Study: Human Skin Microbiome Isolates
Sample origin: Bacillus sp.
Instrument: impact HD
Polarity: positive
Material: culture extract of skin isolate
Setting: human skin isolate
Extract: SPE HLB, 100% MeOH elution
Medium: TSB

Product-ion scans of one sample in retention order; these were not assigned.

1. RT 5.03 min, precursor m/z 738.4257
#质荷比,相对强度 [%]
738.4268,17
730.4166,6
729.9203,11
725.4388,6
724.9291,10
724.4246,7
689.3907,6
644.0106,16
637.3307,13
621.3129,6
620.3101,12
574.3429,6
573.8411,6
555.7873,6
555.2864,22
554.7832,26
546.2781,7
482.3562,10
389.1744,20
369.2726,10
368.2712,36
340.2790,9
330.1571,7
249.1472,12
247.0935,9
231.0818,21
227.1072,17
226.1040,100
198.1064,28
137.0579,6
136.0544,39
115.0629,68
102.0301,33
86.0696,11
84.0172,11
70.0361,15

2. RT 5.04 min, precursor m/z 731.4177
#质荷比,相对强度 [%]
731.4156,31
722.9091,13
722.4102,10
644.0134,14
637.3337,10
622.0298,9
620.3085,13
581.3511,10
541.2643,13
540.7693,21
532.2584,10
523.2545,13
496.3717,9
390.1797,9
389.1760,17
383.2927,10
382.2884,45
368.2756,10
354.2885,7
302.1243,9
297.1433,10
249.1458,17
247.0950,13
244.1151,8
231.0824,19
226.1039,87
198.1055,25
169.0797,11
141.0798,12
137.0575,10
136.0542,73
115.0627,100
102.0299,47
86.0697,11
84.0167,12
70.0362,12

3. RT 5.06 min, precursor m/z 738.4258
#质荷比,相对强度 [%]
738.4233,19
729.9181,6
729.4195,5
724.9265,6
724.4291,6
688.8906,6
644.0100,17
637.3304,7
620.3094,11
574.3441,6
573.8437,7
555.7850,5
555.2872,16
554.7853,23
546.2767,6
482.3549,6
389.1754,17
369.2782,6
368.2712,40
340.2770,7
330.1564,5
249.1456,8
247.0940,5
244.1156,5
231.0821,20
227.1074,12
226.1037,100
203.0848,5
198.1076,21
169.1152,8
136.0540,35
115.0630,73
102.0297,34
86.0698,7
84.0173,9
70.0359,16

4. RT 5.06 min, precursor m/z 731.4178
#质荷比,相对强度 [%]
731.4184,32
722.9123,14
722.4137,9
717.9248,9
644.0106,18
620.3130,13
581.8573,9
580.8491,13
541.2703,18
540.7665,36
496.3717,13
389.1745,21
383.2873,10
382.2868,50
361.1802,8
354.2928,8
297.1443,14
249.1465,22
247.0923,10
231.0820,17
227.1049,17
226.1038,99
203.0861,15
198.1074,25
194.9854,11
169.0771,10
141.0814,9
137.0580,12
136.0538,75
116.0648,10
115.0624,100
102.0299,41
101.0447,12
86.0693,23
84.0169,8
70.0365,14

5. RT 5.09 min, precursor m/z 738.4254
#质荷比,相对强度 [%]
738.4243,10
729.4246,6
724.9310,6
724.4241,6
689.3925,5
688.8961,5
644.0113,38
638.3429,8
637.3364,8
621.3158,5
620.3098,8
574.3387,5
555.2846,13
554.7885,15
546.2791,5
389.1725,17
369.2750,8
368.2716,24
340.2727,5
330.1565,6
249.1477,14
247.0954,6
244.1171,7
231.0831,23
227.1077,10
226.1040,100
203.0865,7
198.1072,30
169.1147,6
136.0537,45
115.0627,80
102.0294,39
101.0461,6
86.0694,11
84.0158,14
70.0359,11

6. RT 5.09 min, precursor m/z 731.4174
#质荷比,相对强度 [%]
722.3976,6
717.4100,10
674.8754,6
644.0108,19
638.3431,7
637.3356,12
622.0295,15
620.3080,12
581.3563,7
579.2815,8
541.2698,16
540.7686,14
532.2534,10
523.2463,11
496.3726,9
389.1766,9
383.2903,11
382.2881,49
377.0118,6
354.2923,7
302.1222,9
249.1454,13
231.0827,24
227.1047,10
226.1024,100
203.0878,9
198.1065,13
194.9845,20
173.0728,6
136.0535,78
130.9776,8
115.0635,81
102.0291,26
101.0472,14
84.0196,7
70.0362,16

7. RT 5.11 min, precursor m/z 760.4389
#质荷比,相对强度 [%]
760.4350,20
758.4019,6
752.4374,6
751.9335,9
751.4392,6
746.9414,9
746.4407,9
711.4055,6
637.3383,12
620.3088,7
607.3105,7
595.8560,9
555.2855,16
554.7863,25
413.3034,8
412.3001,40
394.2894,6
389.1761,20
385.3065,6
384.3039,20
282.2678,26
265.2394,7
264.1222,6
249.1459,10
247.0964,7
231.0839,18
227.1061,12
226.1036,100
198.1069,22
169.1143,7
136.0544,28
115.0629,60
102.0298,27
86.0694,10
84.0173,10
70.0364,16

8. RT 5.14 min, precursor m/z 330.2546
#质荷比,相对强度 [%]
312.3120,5
312.2469,12
266.2358,5
137.1105,5
123.0924,7
109.0767,9
106.0250,100
95.0598,20
88.0127,19
85.0732,10
81.0419,9
71.0573,7
60.0145,11

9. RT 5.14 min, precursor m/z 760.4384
#质荷比,相对强度 [%]
760.4359,22
758.3973,8
757.4172,14
756.9321,10
752.4333,11
751.9366,12
751.4325,8
746.9376,11
746.4416,14
711.4010,8
621.3089,7
596.3625,8
555.2842,16
554.7853,27
546.2747,7
413.3067,10
412.2985,33
390.1763,9
389.1762,28
385.3056,7
384.3070,26
330.1560,8
282.2661,24
265.2386,8
249.1467,8
247.0979,7
244.1138,8
231.0824,18
227.1064,10
226.1049,100
198.1057,41
136.0535,34
115.0626,69
102.0303,43
86.0695,10
84.0170,14

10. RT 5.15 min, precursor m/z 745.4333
#质荷比,相对强度 [%]
745.4330,24
737.4177,6
736.9293,8
736.4280,11
731.4279,7
722.9250,6
696.3999,7
637.3306,11
621.3071,6
620.3091,13
555.7902,11
555.2864,18
554.7844,22
546.2753,8
496.3709,11
389.1740,20
383.2911,12
382.2876,33
354.2918,7
330.1559,6
249.1462,8
247.0939,10
231.0831,23
227.1071,14
226.1036,100
203.0873,8
198.1061,24
194.9864,10
169.1143,6
136.0540,44
116.0647,9
115.0632,60
102.0299,33
86.0689,6
84.0187,7
70.0360,14

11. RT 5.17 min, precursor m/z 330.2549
#质荷比,相对强度 [%]
312.2415,7
266.2354,6
123.0944,5
109.0769,16
106.0248,100
95.0600,24
88.0130,26
85.0744,8
81.0424,5
71.0575,12
69.0397,4
67.0255,5
60.0156,10

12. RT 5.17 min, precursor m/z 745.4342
#质荷比,相对强度 [%]
745.4327,16
737.4221,7
736.9268,9
731.9388,9
731.4346,9
695.9005,5
638.3354,7
637.3351,13
620.3028,7
581.3511,9
580.8485,5
555.7850,8
555.2870,16
554.7825,39
546.2734,8
545.7803,6
496.3723,11
389.1750,15
383.2917,7
382.2893,40
354.2944,10
330.1606,6
249.1469,11
247.0958,9
231.0835,22
227.1067,14
226.1038,100
198.1080,21
194.9862,9
169.1149,9
136.0539,51
115.0629,56
102.0299,30
86.0689,5
84.0171,10
70.0356,22

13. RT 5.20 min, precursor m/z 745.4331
#质荷比,相对强度 [%]
745.4322,24
737.4172,8
736.4289,11
731.9320,14
723.4316,7
696.4103,13
637.3380,11
631.8778,8
622.0425,11
555.8002,8
555.2874,28
554.7839,41
496.3706,14
489.2357,10
439.2047,7
389.1734,25
383.2876,11
382.2891,50
356.2738,7
330.1603,11
325.1900,7
249.1430,13
231.0823,22
227.1080,22
226.1045,100
203.0843,9
201.1036,8
198.1065,20
194.9863,21
169.1132,9
136.0530,46
115.0627,79
102.0302,47
86.0704,18
84.0172,9
70.0360,28

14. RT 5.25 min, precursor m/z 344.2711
#质荷比,相对强度 [%]
326.2601,10
283.2488,5
163.0551,6
148.9862,4
121.0466,5
120.0422,100
102.0297,65
95.0596,11
85.0760,5
84.0155,6
81.0429,7
74.0315,29
71.0570,6

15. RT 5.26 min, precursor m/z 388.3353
#质荷比,相对强度 [%]
388.3354,12
344.2110,9
284.2560,19
283.2508,100
150.0922,6
132.0797,66
130.9777,4
114.0665,5
88.0487,6

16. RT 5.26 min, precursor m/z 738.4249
#质荷比,相对强度 [%]
729.9153,6
725.4059,7
646.0129,5
645.0156,19
644.0089,100
637.3333,6
623.3788,6
620.2995,7
600.3306,6
587.8530,12
579.2769,6
545.2715,5
540.7625,7
397.3064,6
396.3002,11
389.1735,10
388.2334,6
366.2509,7
249.1467,12
231.0845,8
226.1045,54
198.1092,7
141.0795,8
136.0535,31
130.9806,5
115.0628,43
115.0127,6
102.0303,32
101.0459,9
86.0712,9
84.0179,7
70.0350,10

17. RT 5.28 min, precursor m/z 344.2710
#质荷比,相对强度 [%]
326.2620,8
283.2514,5
280.2546,9
121.0449,6
120.0428,100
109.0768,7
103.0344,6
102.0303,90
95.0595,16
84.0169,9
81.0419,7
74.0313,52

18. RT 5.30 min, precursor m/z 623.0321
#质荷比,相对强度 [%]
623.0316,84
558.0161,33
541.0070,10
540.0038,100
478.9869,4
477.9851,39
475.9906,23
457.9771,6
455.9832,22
415.9667,13
413.9710,17
395.9592,5
393.9634,25
373.9569,5
353.9475,5
351.9517,10
333.9402,4
331.9454,14
329.9484,4
291.9270,4
290.9158,5
289.9318,8
287.9375,4
274.9207,4
125.9691,5

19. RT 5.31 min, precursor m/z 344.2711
#质荷比,相对强度 [%]
326.2586,13
120.0425,100
109.0742,5
102.0299,69
95.0589,19
84.0161,9
83.0565,7
81.0440,5
74.0319,27

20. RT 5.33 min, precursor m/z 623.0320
#质荷比,相对强度 [%]
623.0319,82
558.0154,35
541.0079,10
540.0043,100
478.9846,4
477.9858,43
475.9904,27
457.9785,7
455.9834,21
415.9663,17
413.9711,16
395.9582,5
393.9637,26
373.9566,5
353.9483,6
351.9522,10
333.9413,5
331.9448,15
329.9486,6
311.9373,4
291.9280,4
290.9170,6
289.9328,9
287.9369,6
269.9240,5
125.9691,4

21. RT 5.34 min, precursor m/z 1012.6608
#质荷比,相对强度 [%]
882.5626,4
881.5640,4
687.4575,6
686.4519,21
685.4511,63
654.4503,16
653.4489,33
572.3608,7
556.3834,5
555.3797,26
554.3792,72
536.3649,6
526.3665,6
459.2775,12
443.2918,4
442.2897,25
441.2887,100
423.2786,6
360.2058,7
342.1933,7
329.2065,13
328.2027,67
326.2348,8
300.2059,6
245.1726,9
229.1020,5
227.1601,27
201.1066,4
199.1652,9
86.0695,7

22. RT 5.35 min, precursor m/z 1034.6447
#质荷比,相对强度 [%]
1034.6431,100
1031.5439,2
1014.5476,1
921.5515,4
791.4715,2
790.4548,4
708.4428,4
707.4334,6
685.4583,2
485.3094,1
469.2981,2
463.2419,2
442.2929,2
441.2935,1
328.1979,2

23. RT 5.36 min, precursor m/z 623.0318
#质荷比,相对强度 [%]
623.0311,89
558.0162,31
541.0060,9
540.0039,100
477.9858,38
475.9896,21
457.9780,7
455.9822,22
415.9660,13
413.9713,17
393.9650,23
373.9557,5
351.9526,8
333.9406,5
331.9453,15
329.9489,4
309.9400,4
291.9269,4
290.9170,4
289.9319,7
287.9367,4
125.9689,4

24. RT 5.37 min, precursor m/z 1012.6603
#质荷比,相对强度 [%]
881.5848,6
686.4512,31
685.4501,65
671.4367,10
667.4311,6
655.4506,7
654.4579,8
653.4500,25
573.3615,8
572.3661,11
556.3738,8
555.3859,25
554.3772,81
536.3629,10
526.3770,8
470.3007,6
469.3077,10
459.2775,11
443.2963,17
442.2856,30
441.2875,100
427.2557,7
423.2717,8
360.2097,10
329.2030,15
328.2035,64
326.2327,14
300.2037,7
245.1700,9
229.1047,12
227.1620,22
215.0979,6
213.1466,8
201.1067,7
199.1679,15
86.0686,13

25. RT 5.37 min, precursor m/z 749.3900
#质荷比,相对强度 [%]
749.3903,100
471.3203,5
470.3072,5
469.3000,15
304.0599,14
303.0583,93
302.0425,4
301.0422,16
226.1043,12
198.1057,7
194.9864,6
136.0546,7
115.0631,16
102.0303,5

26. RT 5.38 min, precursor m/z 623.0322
#质荷比,相对强度 [%]
623.0314,84
558.0143,34
541.0059,9
540.0039,100
478.9848,4
477.9854,39
475.9898,24
457.9790,7
455.9833,23
415.9681,13
413.9712,18
395.9604,5
393.9645,26
373.9557,5
353.9472,5
351.9515,10
333.9404,4
331.9445,14
329.9485,6
311.9370,5
291.9280,4
290.9160,5
289.9319,8
287.9357,5
269.9249,5
125.9685,4

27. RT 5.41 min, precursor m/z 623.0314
#质荷比,相对强度 [%]
623.0312,86
558.0148,34
541.0057,9
540.0037,100
478.9867,4
477.9857,37
475.9895,24
457.9794,6
455.9824,21
415.9663,14
413.9706,17
395.9594,4
393.9639,24
373.9575,5
353.9464,5
351.9523,10
333.9401,4
331.9445,13
329.9492,5
291.9282,5
290.9163,5
289.9321,7
287.9367,5
269.9247,6

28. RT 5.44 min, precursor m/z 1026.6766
#质荷比,相对强度 [%]
895.5803,5
687.4570,7
686.4532,28
685.4500,66
668.4676,17
667.4625,37
572.3627,9
569.3978,25
568.3943,74
554.3521,11
550.3840,5
459.2762,11
457.3110,5
456.3099,30
455.3078,100
442.2686,11
441.2654,48
437.2951,5
360.2046,7
343.2221,14
342.2191,68
328.1774,15
326.2346,12
314.2225,7
245.1731,8
229.1038,6
227.1608,28
201.1063,6
199.1638,9
86.0695,7

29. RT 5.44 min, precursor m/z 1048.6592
#质荷比,相对强度 [%]
1048.6587,100
1046.6382,1
936.5730,1
935.5718,2
805.4777,2
804.4791,4
708.4349,1
707.4332,5
686.4474,1
685.4571,1
568.3895,1
456.3204,1
455.3070,1
441.2672,1
342.2220,1
328.1780,1

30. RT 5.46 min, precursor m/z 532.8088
#质荷比,相对强度 [%]
532.8097,93
524.3046,10
523.8030,8
515.2247,8
492.2519,6
477.2643,26
476.7695,66
476.2669,100
467.7593,14
467.2629,17
453.2706,7
447.7313,6
420.2310,6
419.7214,15
411.7172,7
411.2141,32
410.7169,47
402.2137,13
401.7097,17
391.1772,10
375.7289,13
375.2238,42
374.7242,99
370.1786,10
366.2158,10
365.7177,19
362.6942,17
362.1931,31
361.7134,9
361.1678,8
352.7086,11
222.1180,10
199.1646,7
150.0372,6
102.0300,12
86.0692,32

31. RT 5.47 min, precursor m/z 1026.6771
#质荷比,相对强度 [%]
895.5809,4
782.4907,4
687.4580,5
686.4545,28
685.4500,69
668.4666,17
667.4628,40
572.3649,10
570.4001,6
569.3992,24
568.3942,77
554.3538,11
550.3831,7
459.2755,14
457.3125,4
456.3094,28
455.3067,100
442.2679,15
441.2658,52
437.2962,8
360.2054,7
343.2226,14
342.2185,71
328.1773,16
326.2353,9
324.2082,5
314.2246,6
245.1721,10
229.1029,6
228.1647,5
227.1610,24
201.1078,6
199.1641,9
86.0697,10

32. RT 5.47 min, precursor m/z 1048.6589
#质荷比,相对强度 [%]
1048.6581,100
1046.6361,2
936.5801,1
935.5778,2
878.4956,1
806.4779,1
805.4800,2
804.4747,4
709.4422,1
708.4363,3
707.4329,4
685.4479,1
569.4038,1
568.3990,1
532.8017,1
455.3062,1
441.2679,1

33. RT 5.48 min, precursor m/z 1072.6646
#质荷比,相对强度 [%]
1072.6533,8
1070.6401,35
810.5220,6
705.4086,13
704.4094,33
703.4075,81
696.4980,16
695.4954,31
685.3867,7
598.4365,6
597.4335,19
596.4274,67
590.3210,9
578.4086,10
572.3620,5
554.3519,13
526.3550,7
497.3145,6
485.3448,6
484.3454,27
483.3396,100
477.2351,14
465.3292,7
455.2867,7
442.2674,22
441.2657,73
378.1596,8
371.2521,15
370.2527,66
328.1788,21
326.2364,7
263.1291,7
229.1015,7
227.1607,31
199.1640,8
86.0692,8

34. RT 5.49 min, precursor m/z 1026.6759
#质荷比,相对强度 [%]
895.5853,5
687.4570,5
686.4542,19
685.4507,60
668.4661,13
667.4645,33
572.3661,13
570.3956,5
569.3979,22
568.3945,65
554.3540,10
550.3787,5
526.3538,5
459.2744,6
457.3153,6
456.3108,22
455.3087,100
442.2694,13
441.2674,46
360.2034,7
343.2212,13
342.2187,74
328.1799,14
326.2350,9
314.2211,4
245.1716,6
229.1033,10
228.1624,5
227.1609,27
213.1418,4
201.1063,6
199.1640,8
86.0698,14

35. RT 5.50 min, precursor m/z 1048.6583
#质荷比,相对强度 [%]
1048.6588,100
1046.6294,4
1046.5515,2
1009.5450,1
935.5742,3
806.4862,2
805.4859,1
804.4614,3
708.4534,2
707.4296,3

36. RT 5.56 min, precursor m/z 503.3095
#质荷比,相对强度 [%]
503.3087,100
501.2435,5
485.2945,4
459.3182,10
390.2388,10
389.2404,14
311.2892,5

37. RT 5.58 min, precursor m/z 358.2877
#质荷比,相对强度 [%]
356.2731,8
341.3523,11
341.2687,9
340.3481,23
340.2889,7
294.2654,16
120.0425,61
109.0776,12
106.0609,21
106.0251,100
102.0305,56
95.0606,51
83.0585,12
81.0456,9
74.0319,39
70.0350,7

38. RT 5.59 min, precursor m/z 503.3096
#质荷比,相对强度 [%]
503.3090,100
485.2869,4
460.3150,6
459.3138,8
441.3081,3
390.2426,11
389.2387,21
311.2848,7

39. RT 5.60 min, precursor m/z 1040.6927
#质荷比,相对强度 [%]
909.5958,5
687.4586,5
686.4531,24
685.4501,71
682.4843,17
681.4802,37
667.4411,6
583.4136,24
582.4102,71
573.3669,4
572.3644,12
564.4007,6
554.3511,9
471.3295,5
470.3259,24
469.3240,100
459.2758,12
451.3140,5
442.2688,13
441.2657,51
360.2056,7
357.2393,13
356.2353,68
342.1922,5
328.2383,5
328.1773,16
326.2340,9
245.1722,10
229.1037,7
228.1632,4
227.1607,26
201.1079,5
199.1638,8
86.0695,9

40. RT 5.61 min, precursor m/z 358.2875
#质荷比,相对强度 [%]
340.3470,15
340.2693,12
294.2662,11
123.0949,6
120.0405,10
109.0776,20
106.0594,7
106.0251,100
102.0301,10
95.0589,22
88.0483,5
88.0123,20
85.0749,4
81.0432,6
74.0300,6
71.0567,7
60.0187,5
